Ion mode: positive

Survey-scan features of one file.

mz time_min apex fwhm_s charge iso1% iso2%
1228.247 3.92 2.0e1 3 - - -
1197.274 3.92 1.4e1 3 - - -
158.010 3.92 1.1e1 3 - - -
696.061 3.92 1.0e1 5 - - -
667.086 3.92 5.3e1 2 - - -
1244.303 3.92 3.5e1 3 - - -
1277.261 3.92 3.4e1 3 - - -
969.652 3.92 1.6e1 2 - - -
545.046 3.93 3.7e1 3 - - -
451.125 3.93 1.5e1 4 - - -
334.044 3.93 1.1e1 4 - - -
139.025 3.95 1.1e1 3 - - -
640.271 3.97 2.9e1 3 - - -
112.955 3.97 1.0e1 4 - - -
727.219 3.98 2.7e1 4 - - -
169.978 3.98 1.5e1 7 - - -
145.931 3.98 1.2e1 6 - - -
154.992 3.98 1.0e1 3 - - -
115.963 4.00 1.2e1 7 - - -
442.130 4.03 3.5e1 3 - - -
357.112 4.03 2.5e1 4 - - -
110.018 4.03 1.3e1 18 - - -
653.304 4.04 3.9e1 3 - - -
186.958 4.06 3.6e1 12 - - -
330.551 4.06 1.9e1 3 - - -
665.082 4.06 1.4e1 7 - - -
956.140 4.08 4.9e1 2 - - -
171.992 4.08 1.3e1 9 - - -
436.013 4.09 3.6e1 2 - - -
361.050 4.09 3.4e1 4 - - -
322.181 4.11 3.3e1 2 - - -
840.085 4.11 2.7e1 3 - - -
431.099 4.12 4.8e1 3 - - -
111.982 4.12 1.5e1 9 - - -
447.096 4.13 2.8e1 2 - - -
774.208 4.14 2.4e1 4 - - -
331.050 4.15 1.0e1 4 - - -
330.555 4.16 3.4e1 5 2 37 -
591.617 4.16 2.6e1 3 - - -
618.571 4.16 2.1e1 3 - - -
114.972 4.16 1.1e1 18 - - -
664.079 4.17 5.1e1 5 1 58 -
445.112 4.17 2.3e1 4 - - -
956.130 4.17 1.2e1 6 - - -
901.646 4.17 1.1e1 3 - - -
115.968 4.17 1.0e1 6 - - -
111.985 4.20 2.0e1 7 - - -
612.158 4.20 1.3e1 3 - - -
757.224 4.24 2.9e1 4 - - -
476.308 4.24 2.1e1 3 - - -
330.242 4.24 1.7e1 5 - - -
114.968 4.24 1.0e1 4 - - -
130.966 4.25 5.3e1 4 - - -
159.962 4.25 1.2e1 4 - - -
362.105 4.25 1.0e1 3 - - -
648.575 4.28 2.5e1 5 - - -
567.045 4.28 1.2e1 4 - - -
112.962 4.28 1.1e1 4 - - -
945.663 4.29 2.8e1 3 - - -
601.103 4.29 2.4e1 3 - - -
594.163 4.29 2.1e1 3 - - -
325.047 4.30 2.6e1 5 - - -
646.085 4.30 2.1e1 4 1 48 -
1241.248 4.30 1.3e1 2 - - -
690.110 4.30 1.1e1 2 - - -
611.171 4.31 2.5e1 6 - - -
351.005 4.31 9.1e0 4 - - -
112.015 4.32 1.5e1 3 - - -
141.962 4.36 4.0e1 30 - - -
111.985 4.36 1.7e1 5 - - -
169.981 4.36 1.1e1 6 - - -
171.993 4.36 1.0e1 7 - - -
741.208 4.37 4.9e1 4 - - -
141.960 4.37 3.3e1 6 - - -
159.962 4.38 1.2e1 3 - - -
395.098 4.39 4.5e1 2 - - -
406.056 4.39 3.7e1 2 - - -
784.150 4.39 2.2e1 3 - - -
112.012 4.39 1.4e1 4 - - -
755.177 4.40 4.4e1 5 - - -
813.124 4.40 2.5e1 3 - - -
337.064 4.40 2.2e1 5 - - -
1566.322 4.40 1.8e1 3 - - -
814.162 4.40 1.0e1 5 - - -
664.084 4.41 3.2e1 4 - - -
629.490 4.41 3.0e1 4 - - -
840.117 4.42 4.3e1 3 - - -
559.056 4.42 3.1e1 4 - - -
842.125 4.42 2.2e1 3 - - -
1272.340 4.42 2.1e1 3 - - -
577.147 4.42 2.0e1 8 - - -
111.982 4.42 1.9e1 6 - - -
1466.307 4.42 1.7e1 2 - - -
579.171 4.46 4.8e1 5 - - -
339.077 4.46 1.3e1 7 - - -
114.970 4.46 1.3e1 14 - - -
159.966 4.46 1.3e1 3 - - -
112.016 4.48 1.7e1 6 - - -
186.957 4.49 3.1e1 4 - - -
737.075 4.51 2.7e1 6 3 75 -
